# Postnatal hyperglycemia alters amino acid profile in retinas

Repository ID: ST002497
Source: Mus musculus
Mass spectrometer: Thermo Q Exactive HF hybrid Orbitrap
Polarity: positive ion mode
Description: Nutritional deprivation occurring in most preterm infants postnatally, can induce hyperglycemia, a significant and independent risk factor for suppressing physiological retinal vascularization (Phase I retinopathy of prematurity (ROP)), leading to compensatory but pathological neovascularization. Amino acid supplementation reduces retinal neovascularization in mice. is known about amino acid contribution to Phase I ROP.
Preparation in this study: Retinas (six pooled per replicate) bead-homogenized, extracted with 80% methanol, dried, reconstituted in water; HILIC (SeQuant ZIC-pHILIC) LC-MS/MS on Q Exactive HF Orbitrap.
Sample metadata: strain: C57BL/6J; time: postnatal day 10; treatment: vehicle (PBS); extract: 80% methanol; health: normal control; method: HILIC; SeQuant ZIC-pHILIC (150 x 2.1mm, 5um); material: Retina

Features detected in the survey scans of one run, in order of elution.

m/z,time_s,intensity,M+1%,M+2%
135.1016,204,8.4e4,-,-
298.3463,204,8.3e4,-,-
276.1073,204,6.1e4,-,-
237.0358,204,4.0e4,-,-
235.1074,204,3.9e4,-,-
165.0480,205,1.4e5,-,-
250.0506,205,1.2e5,-,-
152.1280,207,1.3e5,-,-
132.1019,207,8.3e4,-,-
359.1497,207,5.7e4,-,-
215.0700,208,1.4e5,14,-
174.1124,209,2.4e5,-,-
239.0811,211,2.4e5,14,-
156.1018,211,1.7e5,-,-
129.0660,211,5.8e4,-,-
184.1443,211,5.2e4,-,-
234.9174,211,5.1e4,-,-
166.0531,211,5.0e4,-,-
103.0870,212,3.5e5,-,-
227.1750,212,2.9e5,11,-
219.0796,212,2.9e5,8,-
142.0863,212,1.8e5,13,-
195.0584,212,1.6e5,-,-
190.0530,212,1.4e5,-,-
145.0317,212,6.0e4,-,-
162.0951,212,3.8e4,-,-
267.1447,212,3.6e4,-,-
152.0163,213,2.7e5,7,-
236.0914,213,2.5e5,-,-
224.1488,213,5.5e4,-,-
125.0711,215,2.2e5,-,-
176.0792,215,5.9e4,-,-
256.0584,215,5.8e4,-,-
270.3150,216,4.7e4,-,-
208.1177,216,4.1e4,-,-
76.0400,216,4.0e4,-,-
222.0523,217,1.8e5,10,-
255.0646,217,4.7e4,-,-
166.0653,218,1.6e5,-,-
164.0540,218,1.3e5,-,-
144.9274,218,5.0e4,-,-
168.9459,220,9.9e4,-,-
212.1512,220,3.6e4,-,-
152.0704,221,4.0e4,-,-
176.0850,222,3.6e4,-,-
221.1715,224,7.1e4,-,-
270.9413,224,4.0e4,-,-
155.1007,224,3.9e4,-,-
221.0504,225,1.6e5,-,-
146.0811,225,1.6e5,-,-
225.1341,225,6.7e4,-,-
110.0604,225,5.8e4,-,-
153.0657,225,4.7e4,-,-
221.1693,228,1.9e5,13,-
120.0558,230,1.5e5,-,-
100.0762,232,4.6e5,-,-
170.0923,232,5.9e4,-,-
162.0211,232,3.8e4,-,-
151.0964,234,3.9e5,4,-
151.0324,234,3.8e5,5,3
105.0427,234,9.0e4,-,-
101.0714,234,5.2e4,-,-
73.0767,234,4.8e4,-,-
272.1850,234,4.0e4,-,-
168.1229,236,1.8e5,-,-
233.9145,238,1.6e5,-,-
175.1076,238,9.9e4,-,-
206.1385,240,3.1e5,10,-
235.9126,240,1.4e5,-,-
211.1075,240,3.9e4,-,-
132.9647,240,3.9e4,-,-
133.0972,241,1.5e5,-,-
207.1226,241,3.9e4,-,-
180.1017,243,5.9e4,-,-
136.0617,244,3.3e5,4,-
86.0606,244,2.6e5,-,-
178.0288,244,1.2e5,-,-
127.0867,244,7.4e4,-,-
282.1096,244,6.2e4,-,-
144.1018,244,5.0e4,-,-
142.0974,246,2.6e5,-,-
111.0556,246,8.2e4,-,-
299.0940,246,5.6e4,-,-
217.9857,248,4.3e4,-,-
123.0302,250,3.4e5,-,-
300.0921,250,1.7e5,-,-
198.0191,250,1.1e5,-,-
114.0553,250,5.7e4,-,-
180.0652,250,5.0e4,-,-
134.0812,250,4.1e4,-,-
130.0321,252,4.8e4,-,-
172.1078,254,2.0e5,-,-
144.0654,254,1.1e5,-,-
164.0793,254,3.9e4,-,-
194.0809,255,3.0e5,4,-
72.0451,255,1.8e5,-,-
256.0633,255,7.4e4,-,-
243.0971,255,7.2e4,-,-
130.0973,255,4.4e4,-,-
126.0662,255,4.0e4,-,-
70.0658,255,4.0e4,-,-
127.0501,256,2.1e5,-,-
260.1851,256,1.1e5,-,-
237.0721,256,6.4e4,-,-
174.0581,258,3.9e4,-,-
118.0866,259,2.2e5,-,-
79.0418,259,7.5e4,-,-
183.1125,259,5.3e4,-,-
89.0869,259,5.3e4,-,-
330.9481,259,3.6e4,-,-
236.0768,259,3.6e4,-,-
211.1186,260,1.3e5,-,-
202.1182,260,6.3e4,-,-
305.2147,260,6.0e4,-,-
226.0031,260,4.8e4,-,-
79.0218,261,4.7e5,-,-
122.6810,261,8.1e4,-,-
78.0341,261,7.2e4,-,-
904.7787,261,4.6e4,-,-
79.0419,263,1.9e5,-,-
113.0713,263,8.5e4,-,-
287.0609,264,1.6e5,-,-
154.0860,264,9.5e4,-,-
225.1093,264,5.2e4,-,-
143.0813,264,4.7e4,-,-
176.0703,264,4.6e4,-,-
186.9345,264,4.5e4,-,-
353.4298,264,4.1e4,-,-
193.0720,264,4.0e4,-,-
169.0968,264,3.5e4,-,-
96.0449,265,3.2e5,-,-
230.1494,265,6.3e4,-,-
628.3206,265,4.2e4,-,-
160.1077,265,4.1e4,-,-
195.0843,265,4.1e4,-,-
327.0075,265,3.8e4,-,-
186.9368,265,3.7e4,-,-
304.2113,267,2.7e5,-,-
476.1668,267,6.0e4,-,-
226.1919,267,5.9e4,-,-
628.3115,267,5.8e4,-,-
904.7661,267,4.9e4,-,-
279.2497,267,4.2e4,-,-
122.9805,268,4.6e5,-,-
122.6784,268,1.2e5,-,-
265.0790,268,1.0e5,-,-
222.7927,268,9.9e4,-,-
104.1073,268,9.2e4,-,-
277.1178,268,8.6e4,-,-
157.0774,268,5.3e4,-,-
461.6183,268,5.3e4,-,-
353.4241,268,4.1e4,-,-
88.3565,268,3.9e4,-,-
402.2120,268,3.7e4,-,-
123.4335,269,1.0e5,-,-
122.6809,269,8.7e4,-,-
123.4311,269,8.3e4,-,-
284.3307,269,7.0e4,-,-
303.2160,269,4.2e4,-,-
177.0655,271,2.9e5,-,-
123.1304,271,2.2e5,-,-
97.0401,271,1.5e5,-,-
303.1988,271,6.6e4,-,-
235.1185,271,4.1e4,-,-
154.0495,272,4.2e5,-,-
123.0380,272,1.0e5,-,-
142.0496,272,4.9e4,-,-
149.0402,272,4.7e4,-,-
124.0829,273,1.9e5,-,-
148.0093,273,9.2e4,-,-
153.0314,273,9.0e4,-,-
329.0045,273,4.5e4,-,-
122.6809,273,4.1e4,-,-
136.0392,274,3.2e5,-,-
102.0554,274,8.8e4,-,-
106.9719,274,4.4e4,-,-
154.0972,277,1.1e5,-,-
213.9881,277,4.9e4,-,-
109.0763,277,4.8e4,-,-
282.1191,278,1.9e5,-,-
150.0581,278,1.9e5,-,-
148.0747,278,1.6e5,-,-
167.0925,278,9.0e4,-,-
222.7929,278,4.2e4,-,-
120.0659,280,1.0e5,-,-
157.1333,280,7.2e4,-,-
154.0626,280,6.7e4,-,-
339.3445,280,4.3e4,-,-
257.1489,280,3.5e4,-,-
172.0965,281,1.9e5,-,-
120.0657,281,9.2e4,-,-
69.0454,282,2.2e5,-,-
202.1274,282,5.1e4,-,-
210.0549,282,4.7e4,-,-
138.0548,282,4.1e4,-,-
92.0374,285,4.1e5,-,-
153.0317,285,1.2e5,-,-
153.1004,285,1.1e5,-,-
178.0331,285,9.8e4,-,-
170.1173,285,9.3e4,-,-
165.1133,285,5.5e4,-,-
194.0921,285,4.5e4,-,-
192.0061,285,3.9e4,-,-
302.1956,286,3.2e5,-,-
131.0162,286,2.8e5,-,-
102.0376,286,2.5e5,-,-
124.0870,286,2.4e5,-,-
220.0011,286,9.3e4,-,-
149.0420,286,9.2e4,-,-
246.2407,286,5.8e4,-,-
161.0919,286,5.8e4,-,-
130.0321,286,5.6e4,-,-
251.0903,286,3.8e4,-,-
85.0112,287,2.4e5,5,8
228.0296,287,6.1e4,-,-
203.1387,287,5.0e4,-,-
186.1486,287,3.6e4,-,-
188.0373,287,3.5e4,-,-
148.0100,290,1.7e5,-,-
159.0138,290,6.3e4,-,-
154.0453,290,4.7e4,-,-
180.0444,291,2.2e5,-,-
102.0918,291,8.0e4,-,-
202.2326,291,7.9e4,-,-
188.1278,291,7.8e4,-,-
84.0450,291,7.4e4,-,-
100.0221,291,6.7e4,-,-
115.0505,291,5.3e4,-,-
150.0468,291,5.0e4,-,-
193.1082,291,4.7e4,-,-
170.0923,291,4.5e4,-,-
240.1418,291,3.7e4,-,-
148.0966,293,1.3e5,-,-
263.1385,293,6.4e4,-,-
188.0914,293,5.4e4,-,-
187.0961,293,4.1e4,-,-
179.1034,293,3.7e4,-,-
202.1276,294,7.9e4,-,-
169.0969,294,6.3e4,-,-
217.0638,297,4.6e4,-,-
246.2385,298,5.9e4,-,-
146.0810,298,5.0e4,-,-
228.0796,298,3.6e4,-,-
386.9381,302,5.0e4,-,-
220.1362,302,4.8e4,-,-
234.1332,304,4.2e5,9,-
256.1149,304,6.9e4,-,-
267.9583,304,3.9e4,-,-
192.1227,305,7.8e4,-,-
344.9274,305,7.0e4,-,-
87.0559,305,6.0e4,-,-
93.0453,305,3.5e4,-,-
230.0600,306,1.0e5,-,-
265.9598,306,9.5e4,-,-
210.0791,306,5.3e4,-,-
120.0559,306,4.9e4,-,-
192.0686,309,1.3e5,-,-
106.0867,309,5.2e4,-,-
179.9699,309,5.2e4,-,-
134.0812,311,1.9e5,5,-
218.0842,311,8.2e4,-,-
150.0340,315,8.0e4,-,-
198.0870,315,3.9e4,-,-
204.1228,316,3.0e5,8,-
154.0609,316,1.4e5,-,-
273.0453,316,1.3e5,10,-
308.0848,316,1.3e5,12,-
244.1540,316,1.1e5,12,-
271.0742,316,9.6e4,-,-
229.0816,316,8.1e4,-,-
462.1514,316,5.3e4,15,-
99.0446,316,4.9e4,-,-
81.0341,316,4.5e4,-,-
121.0511,316,4.4e4,-,-
236.0947,316,3.5e4,-,-
286.1029,318,2.6e5,9,-
102.0554,318,2.5e5,-,-
251.0634,318,9.3e4,-,-
142.0863,318,6.1e4,-,-
294.2535,318,6.0e4,20,-
117.0549,318,5.5e4,-,-
168.0654,319,3.9e5,5,-
85.0291,322,3.8e4,-,-
113.0713,323,1.1e5,-,-
160.1331,323,4.4e4,-,-
377.1453,323,3.6e4,-,-
204.0323,325,2.2e5,7,-
206.0810,325,1.2e5,-,-
183.1014,325,1.1e5,-,-
150.0548,325,9.7e4,-,-
160.0425,325,4.5e4,-,-
219.0795,326,2.7e5,-,-
241.1042,326,7.9e4,-,-
251.9884,326,7.7e4,-,-
169.0606,328,4.0e4,-,-
116.0709,330,3.7e5,4,-
209.1018,330,3.6e4,-,-
151.0613,332,2.6e5,5,-
283.1032,332,2.2e5,11,-
401.0032,332,1.1e5,-,-
194.0842,332,8.2e4,-,-
261.1204,332,7.4e4,13,-
254.1018,332,7.0e4,-,-
379.0213,332,6.6e4,-,-
261.0576,332,6.1e4,-,-
279.1334,332,5.5e4,-,-
75.0560,332,5.4e4,-,-
235.0799,333,2.7e5,-,-
245.1492,333,2.6e5,10,-
324.0232,333,2.2e5,7,-
189.1231,333,1.6e5,-,-
236.0724,333,1.5e5,7,-
312.1296,333,1.3e5,13,-
232.2170,333,7.7e4,-,-
242.2222,333,7.7e4,15,-
269.1602,333,7.1e4,13,-
240.1015,333,6.3e4,-,-
253.0224,333,6.2e4,-,-
234.1579,333,4.3e4,-,-
227.9699,333,4.2e4,-,-
256.1650,333,4.1e4,-,-
346.1039,333,3.8e4,-,-
173.0807,333,3.5e4,-,-
236.0912,333,3.5e4,-,-
305.0851,334,6.2e4,-,-
212.0400,336,5.1e4,-,-
193.0945,337,2.3e5,-,-
198.0247,337,1.5e5,-,-
237.0898,337,1.2e5,-,-
135.0165,337,8.9e4,-,-
334.1116,337,4.3e4,-,-
269.0251,337,4.1e4,-,-
172.9722,337,3.9e4,-,-
117.0661,338,1.1e5,-,-
206.0842,338,7.1e4,-,-
178.9802,340,3.7e4,-,-
170.0810,341,1.0e5,-,-
100.0398,341,1.0e5,-,-
128.0707,341,9.5e4,-,-
232.2165,341,7.0e4,-,-
212.1492,341,4.4e4,-,-
253.0927,341,3.6e4,-,-
240.9803,341,3.5e4,-,-
178.0530,342,3.3e5,-,-
139.0501,342,2.1e5,-,-
224.0914,342,1.2e5,11,-
105.0427,342,1.2e5,-,-
230.0843,342,9.1e4,-,-
232.0899,342,7.6e4,-,-
252.2430,344,5.5e4,-,-
219.1337,344,5.5e4,-,-
168.9457,344,4.8e4,-,-
133.9989,347,1.7e5,-,-
134.0541,348,1.2e5,-,-
256.0585,348,4.4e4,-,-
269.1009,351,9.6e4,-,-
479.1917,351,6.7e4,-,-
264.1437,351,3.8e4,-,-
206.0478,352,1.3e5,-,-
190.1070,354,1.7e5,-,-
88.0366,354,5.1e4,-,-
134.1112,354,4.6e4,-,-
217.9834,354,4.4e4,-,-
134.0547,355,3.3e5,4,4
257.1126,355,1.7e5,18,-
177.9907,355,1.3e5,-,-
199.9725,355,1.0e5,-,-
135.0240,355,7.8e4,-,-
268.1838,355,4.6e4,-,-
133.9421,355,4.2e4,-,-
372.0770,355,3.7e4,-,-
89.0215,355,3.5e4,-,-
220.1760,357,2.3e5,-,-
209.0410,357,2.2e5,7,10
135.0264,357,1.8e5,-,-
100.0220,357,1.7e5,-,-
239.1749,357,5.9e4,24,-
192.0144,357,5.8e4,-,-
137.0307,357,4.6e4,-,-
91.0258,358,3.3e5,-,-
185.1104,358,2.7e5,-,-
176.0374,358,1.0e5,-,-
332.9921,358,4.1e4,-,-
220.0578,359,3.2e5,-,-
180.1016,359,1.3e5,14,-
99.0558,359,8.2e4,-,-
88.0071,359,7.6e4,-,-
238.1068,359,6.2e4,-,-
134.0551,360,3.1e5,-,-
132.1020,360,1.4e5,-,-
160.1330,360,3.7e4,-,-
234.9820,362,5.6e4,-,-
88.0075,362,5.1e4,-,-
258.1080,363,2.3e5,13,-
222.1243,363,8.7e4,-,-
242.0307,363,6.5e4,-,-
260.1600,363,5.5e4,-,-
323.1807,363,5.3e4,-,-
150.0795,363,4.8e4,-,-
220.1750,364,3.0e5,-,-
